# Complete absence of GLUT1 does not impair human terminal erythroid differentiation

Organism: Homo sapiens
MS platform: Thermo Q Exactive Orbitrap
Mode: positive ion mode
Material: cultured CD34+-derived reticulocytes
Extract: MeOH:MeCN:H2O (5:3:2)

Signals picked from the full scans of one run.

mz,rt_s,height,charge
117.935,251,1.0e5,-
83.537,251,5.0e4,-
195.930,251,2.1e4,-
187.960,251,2.1e4,-
88.005,251,2.3e5,-
281.946,251,3.0e4,-
227.983,251,2.9e4,-
158.972,251,2.3e4,-
127.967,251,1.9e4,-
254.084,251,1.8e4,-
280.961,252,1.0e5,-
238.927,252,1.8e4,-
71.930,252,1.5e4,-
156.966,253,1.2e5,-
159.965,253,4.5e4,-
261.995,253,3.1e4,-
301.976,253,2.3e4,-
74.033,253,2.2e4,-
158.081,253,1.4e4,-
140.082,253,2.4e5,-
122.072,253,2.8e4,-
137.065,253,2.0e4,-
199.029,253,1.4e4,-
79.000,254,1.7e5,-
100.064,254,6.4e4,-
97.065,254,1.6e4,-
607.921,254,1.5e4,-
138.964,254,1.5e4,-
212.957,254,1.5e4,-
206.067,254,1.5e4,-
127.980,255,2.0e4,-
88.505,255,1.7e4,-
662.006,255,1.5e4,-
164.995,255,1.3e4,-
394.922,256,2.1e4,-
91.028,256,2.0e4,-
481.956,256,1.9e4,-
372.545,256,1.8e4,-
232.980,256,1.6e4,-
606.919,256,9.2e4,-
